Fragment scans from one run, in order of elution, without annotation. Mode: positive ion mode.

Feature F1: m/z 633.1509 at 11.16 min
strong (>30%): 633.1520
medium (5-30%): 87.0429 140.9024 149.0515 223.0640 225.0418 277.1723 296.1650 334.1165 338.0816 372.0938 373.1136 374.1042 375.0910 449.1160 548.6786 572.0792 586.6436 611.0353 629.8312 631.3952
weak (<5%): 80.9505 193.0875 310.0574 348.1353 356.0535 361.0239 376.8168 388.7307 421.1187 432.8376 507.1191 522.6466 543.6700 581.3860 587.2101

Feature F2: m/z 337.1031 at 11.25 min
strong (>30%): 337.1072
medium (5-30%): 123.0373 172.8855 184.8970 195.0380 216.9108 235.0312 254.9920 262.8976 270.2744 274.8166 276.8734 288.8165 289.8371 292.9515 293.8353 297.3121 308.9025 312.8148 315.8541 326.9256 335.2627
weak (<5%): 252.0629

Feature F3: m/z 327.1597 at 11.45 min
strong (>30%): 261.8923 279.9102 327.1555
medium (5-30%): 144.1456 165.1296 183.0849 192.8735 203.0291 210.8798 221.9050 222.8604 225.0835 230.8893 234.8699 234.8992 235.9044 238.8765 240.0686 242.0423 243.8844 245.8731 256.2611 256.8826 261.8584 263.8879 267.0988 271.0931 281.0793 281.9063 285.1094 285.2969 285.8687 285.9795 286.1158 290.9324 303.9266

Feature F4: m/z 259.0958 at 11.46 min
strong (>30%): 259.0935
medium (5-30%): 90.9766 149.1032 177.0559 202.0242 203.0745 205.0540 206.0477 217.0940 228.8872 229.0465 237.9052 243.0645 243.8919 252.9672
weak (<5%): 90.9553 109.1014 129.0675 135.0576 150.9304 157.8893 161.0157 179.9758 185.0789 189.0518 189.8665 200.0341 216.0396 216.0718 231.0503 233.8960 235.8948 248.9034 252.9081 253.9013 256.0954

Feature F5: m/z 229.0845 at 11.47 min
strong (>30%): 229.0838
medium (5-30%): 127.0535 131.0477 158.0755 159.0449 175.0374 181.9499 187.0414 199.0429 204.9850 214.0603
weak (<5%): 119.0517 139.9182 163.9626 186.0608 201.0491

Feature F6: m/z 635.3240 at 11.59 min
strong (>30%): 635.3235
medium (5-30%): 446.2031 561.2906 563.2985
weak (<5%): 133.0872 382.1254 388.2859 398.8919 417.1959 417.2433 419.2275 431.1865 432.1859 433.2194 445.1905 447.2180 459.2228 460.2264 461.1977 461.2324 473.2495 477.2056 487.2514 506.2411 515.2855 519.2479 533.2357 534.2658 535.2852 561.1608 562.2928 564.2209 564.2955 608.4812 616.5432 620.3051

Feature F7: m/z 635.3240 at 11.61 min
strong (>30%): 635.3228
medium (5-30%): 447.2199 460.2233 561.2868 562.3069 563.2966
weak (<5%): 184.8871 263.1598 284.8179 286.1240 419.1858 419.2248 431.2141 431.5220 434.2415 445.1959 447.1676 448.2205 459.2095 461.2325 462.2321 463.2507 464.2777 506.2213 517.2601 518.1217 519.2409 533.2513 534.2552 535.2693 535.3080 536.2845 561.2155 564.3046 607.2963 608.0338

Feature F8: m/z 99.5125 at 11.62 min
strong (>30%): 97.0109 99.5147
medium (5-30%): 88.0057 90.5072

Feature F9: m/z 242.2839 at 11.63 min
strong (>30%): 242.2857
medium (5-30%): 107.0830 120.9500 143.0407 159.0445 162.9088 179.9629 189.0553 220.9095 227.0738 238.8797

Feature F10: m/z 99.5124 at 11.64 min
strong (>30%): 97.0089
medium (5-30%): 76.9327 88.0068 98.0043

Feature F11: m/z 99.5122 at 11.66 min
strong (>30%): 88.0037 97.0095 98.0064
medium (5-30%): 96.0125

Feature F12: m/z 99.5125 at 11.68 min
strong (>30%): 88.0047 97.0094
medium (5-30%): 74.9362 82.0680 88.0230 97.1021 98.0052

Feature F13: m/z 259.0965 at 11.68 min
strong (>30%): 135.1191 205.0510 215.0398 217.0525 227.0683 229.0487 230.8877 243.0684 253.9097
medium (5-30%): 90.9781 108.9898 115.0500 117.9606 141.0891 143.0547 156.0918 172.0813 177.0549 188.0465 201.0488 202.0225 202.1118 214.0599 228.8917 231.9082 235.8727 235.8971 253.8224 255.8952

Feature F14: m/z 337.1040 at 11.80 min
strong (>30%): 337.1028
medium (5-30%): 192.0916 199.0068 204.8838 280.8497 284.8864 291.8713 296.3333 299.9641 300.8073 306.8566 313.8643 313.8954 319.1118 335.1946 335.2614
weak (<5%): 170.8910 209.0322 264.8203 288.8845 335.1456 335.2298

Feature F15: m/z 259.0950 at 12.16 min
strong (>30%): 259.0932
medium (5-30%): 90.9745 147.0428 177.0413 188.0547 199.0798 200.9215 203.0716 203.8882 204.8633 205.0477 217.0501 220.8704 228.0763 229.0464 235.8971 237.8958 241.0976 242.0860 243.0672 244.0757 246.8961 252.8714 253.9016
weak (<5%): 234.8984

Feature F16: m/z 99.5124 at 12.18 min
strong (>30%): 97.0100
medium (5-30%): 82.0647 97.1177

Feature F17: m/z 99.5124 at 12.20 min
strong (>30%): 88.0050 97.0078 99.5107

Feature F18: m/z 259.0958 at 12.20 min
strong (>30%): 259.0989
medium (5-30%): 85.0382 116.9726 143.9732 161.0656 187.0414 205.0475 205.1283 211.8906 216.0190 217.0749 225.8644 230.8143 232.1723 235.9008 243.0681 252.9110 253.9026
weak (<5%): 115.9654 119.9564 133.0643 184.0476 190.9711 191.9047 213.0576 213.9421 217.1074 218.7451 228.8028 228.8944 229.0479 230.8980 237.8929 238.8791 244.0247 255.9034

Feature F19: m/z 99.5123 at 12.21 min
strong (>30%): 88.0028 97.0102
medium (5-30%): 89.0014 97.9982

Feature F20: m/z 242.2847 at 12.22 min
strong (>30%): 242.2861
medium (5-30%): 114.9549 133.0720 133.9751 143.0631 143.9689 178.8956 178.9578 187.0409 189.0741 201.9066 210.8655 214.1105 215.8858 236.9219 238.8819
weak (<5%): 219.9357

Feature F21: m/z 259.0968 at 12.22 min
strong (>30%): 229.0489 259.0985
medium (5-30%): 80.9433 90.9754 117.9641 121.0698 163.0839 177.0907 189.0589 193.0507 199.8978 202.0208 202.0799 203.0708 211.0469 213.0512 216.8885 217.0487 227.0767 230.0610 230.8929 231.1061 237.8920 243.0629 244.0699 245.8855 250.9119 252.9071 253.9225 255.9012

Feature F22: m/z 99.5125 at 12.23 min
strong (>30%): 97.0096
medium (5-30%): 83.9994 88.0004 88.9987 98.0095

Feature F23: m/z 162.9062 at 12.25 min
strong (>30%): 119.9731 162.9085
medium (5-30%): 81.0447 116.9667 122.0712 124.0860 135.0868 135.9899 146.0946

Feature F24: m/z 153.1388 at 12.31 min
strong (>30%): 153.1389
medium (5-30%): 135.0640
weak (<5%): 111.0807

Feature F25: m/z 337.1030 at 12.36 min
strong (>30%): 337.1069
medium (5-30%): 142.1197 146.8821 153.1225 218.9447 226.8809 252.8678 263.2431 269.0055 291.2476 297.3496 314.8693 326.9005 331.8722 333.8744 335.2171
weak (<5%): 86.1052

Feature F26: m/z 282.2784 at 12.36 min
strong (>30%): 282.2811
medium (5-30%): 83.0863 115.9652 116.9721 167.1733 192.8723 215.8930 221.8949 230.8397 233.9006 235.8813 238.8670 240.8851 242.2802 258.8918 261.8992 264.2426 279.8759 279.9111

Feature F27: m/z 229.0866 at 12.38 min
strong (>30%): 229.0833
medium (5-30%): 119.9755 124.0865 125.9020 132.9574 138.9889 141.9963 142.9875 145.9050 145.9498 157.0904 159.0509 163.9579 175.0346 175.1259 182.8902 185.0641 186.9769 187.0159 187.0414 187.0784 202.0971 212.0187 213.0523 214.0640 214.1039 215.0667
weak (<5%): 184.8923

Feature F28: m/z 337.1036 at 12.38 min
strong (>30%): 337.1025
medium (5-30%): 143.0014 208.9113 250.9403 290.8799 294.9600 306.1456 335.1158 335.1448
weak (<5%): 159.0453

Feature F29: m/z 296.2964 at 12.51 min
strong (>30%): 296.2977
medium (5-30%): 90.9770 99.1167 151.8724 158.9614 175.0423 182.8933 219.2100 223.8703 226.9540 230.0284 230.8889 234.8920 252.8705 254.2842 255.2900 271.1051

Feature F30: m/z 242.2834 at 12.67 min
strong (>30%): 242.2801
medium (5-30%): 90.9748 161.0815 161.9618 172.9865 173.0809 179.9840 183.0722 184.8842 201.9791 206.1968 226.2153

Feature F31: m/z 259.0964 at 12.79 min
strong (>30%): 229.0457 259.0929
medium (5-30%): 90.9753 107.9617 117.9545 131.0903 174.0591 185.0818 187.0402 197.0549 202.0562 203.0536 203.0711 204.9963 205.0490 213.0558 213.1034 215.8889 217.8930 228.0721 243.0932 244.0717 252.2334 253.9081
weak (<5%): 188.0476 231.0678

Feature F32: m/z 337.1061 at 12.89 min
strong (>30%): 337.1015
medium (5-30%): 140.0654 184.8965 197.0436 220.8542 280.7936 288.8981 317.2994 328.2506 335.1247 335.2515
weak (<5%): 80.9468 82.9429 185.1095 296.3453 313.0680

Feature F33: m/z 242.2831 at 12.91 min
strong (>30%): 242.2855
medium (5-30%): 86.1044 90.9751 116.9710 124.1080 130.0430 142.9832 175.1186 189.0643 197.1093 199.2246 201.0339 202.0632 202.9960 238.8737
weak (<5%): 184.8922

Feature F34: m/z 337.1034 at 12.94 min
strong (>30%): 337.1017
medium (5-30%): 85.1024 149.0714 162.0083 180.8717 185.8865 190.8768 198.0188 208.9134 240.2709 267.9223 287.2817 293.0510 298.9860 335.1863
weak (<5%): 125.1327 129.0401 295.0770

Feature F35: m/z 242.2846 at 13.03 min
strong (>30%): 242.2820
medium (5-30%): 90.0559 90.9791 146.0739 172.9765 189.0461 197.9614 200.1173 202.0522 202.8786 215.1267 226.1778 238.8580 238.8812
weak (<5%): 178.9633 186.0374 225.9022 233.8988

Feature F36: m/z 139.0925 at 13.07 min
strong (>30%): 116.9674 139.0945
medium (5-30%): 98.0685 99.0664 110.0761 112.0627 123.0395 126.9675

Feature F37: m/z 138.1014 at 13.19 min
strong (>30%): 116.9724 138.1037
medium (5-30%): 79.0277 84.0493 96.0816 118.9709 119.0602

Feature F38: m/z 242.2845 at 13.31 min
strong (>30%): 242.2818
medium (5-30%): 74.9348 75.0560 85.0639 90.9758 117.9811 157.9735 171.1673 174.0234 174.0925 189.0515
weak (<5%): 159.0858 162.9070 197.1100

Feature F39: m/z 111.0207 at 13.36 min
strong (>30%): 97.0089 98.0069 106.0149
medium (5-30%): 79.0017 88.0037 89.0031 98.9434 99.0051 109.0173 111.0201
weak (<5%): 93.0472 107.0055

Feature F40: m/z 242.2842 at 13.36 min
strong (>30%): 242.2856
medium (5-30%): 90.9762 100.9669 103.9388 107.9653 127.0490 161.1143 162.9981 179.9788 183.0771 184.8867 201.1114 217.9971
weak (<5%): 136.9852 180.1321 187.0960 214.0870

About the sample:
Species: Citrus sinensis
MS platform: maXis 4G
Preparation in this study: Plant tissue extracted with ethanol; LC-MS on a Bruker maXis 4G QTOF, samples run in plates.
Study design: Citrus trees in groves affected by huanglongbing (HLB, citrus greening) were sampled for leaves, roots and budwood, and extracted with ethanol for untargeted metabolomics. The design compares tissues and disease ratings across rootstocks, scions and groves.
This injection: health: Sick; genotype: rootstock: Sour Orange; strain: Parson Brown; hlb disease rating: 4; material: Leaf
Study: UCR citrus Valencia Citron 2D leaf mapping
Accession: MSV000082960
